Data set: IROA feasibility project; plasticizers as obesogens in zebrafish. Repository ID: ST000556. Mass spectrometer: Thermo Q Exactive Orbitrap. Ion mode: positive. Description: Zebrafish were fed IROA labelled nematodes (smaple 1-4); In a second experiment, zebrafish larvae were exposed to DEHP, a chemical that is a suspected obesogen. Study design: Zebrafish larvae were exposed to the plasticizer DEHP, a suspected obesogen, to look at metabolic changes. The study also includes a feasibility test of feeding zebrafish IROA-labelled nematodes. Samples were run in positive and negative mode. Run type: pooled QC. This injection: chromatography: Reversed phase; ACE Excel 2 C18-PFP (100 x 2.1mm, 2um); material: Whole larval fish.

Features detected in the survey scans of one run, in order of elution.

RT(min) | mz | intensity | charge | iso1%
0.60 | 132.998 | 6.5e5 | - | -
0.60 | 100.029 | 2.9e5 | - | -
0.60 | 97.534 | 2.8e5 | - | -
0.60 | 139.527 | 2.4e5 | - | -
0.60 | 146.508 | 2.2e5 | - | -
0.60 | 124.500 | 2.0e5 | - | -
0.60 | 147.516 | 1.9e5 | - | -
0.60 | 101.025 | 1.9e5 | - | -
0.60 | 118.035 | 1.5e5 | - | -
0.60 | 100.033 | 8.9e5 | - | -
0.60 | 79.520 | 6.3e5 | - | -
0.60 | 162.007 | 4.9e5 | - | -
0.60 | 91.524 | 4.5e5 | - | -
0.60 | 84.038 | 3.9e5 | - | -
0.60 | 111.039 | 3.7e5 | - | -
0.60 | 94.545 | 3.0e5 | - | -
0.60 | 88.525 | 2.4e5 | - | -
0.60 | 97.991 | 2.2e5 | - | -
0.60 | 114.004 | 2.0e5 | - | -
0.60 | 90.020 | 1.8e5 | - | -
0.60 | 124.024 | 1.6e5 | - | -
0.61 | 82.014 | 1.4e6 | 1 | 4
0.61 | 91.542 | 1.4e6 | - | -
0.61 | 241.999 | 1.2e6 | 1 | 28
0.61 | 100.024 | 1.2e6 | 1 | 2
0.61 | 136.008 | 7.8e5 | - | -
0.61 | 174.024 | 5.9e5 | - | -
0.61 | 144.992 | 4.2e5 | - | -
0.61 | 142.989 | 4.1e5 | - | -
0.61 | 114.987 | 3.3e5 | 1 | 15
0.61 | 70.514 | 2.9e5 | - | -
0.61 | 97.029 | 2.8e5 | - | -
0.61 | 169.976 | 2.7e5 | - | -
0.61 | 92.541 | 2.5e5 | - | -
0.61 | 200.973 | 2.3e5 | - | -
0.61 | 220.981 | 2.0e5 | - | -
0.61 | 72.009 | 2.0e5 | - | -
0.61 | 165.051 | 1.7e5 | - | -
0.61 | 218.947 | 1.5e5 | - | -
0.61 | 134.992 | 1.5e5 | - | -
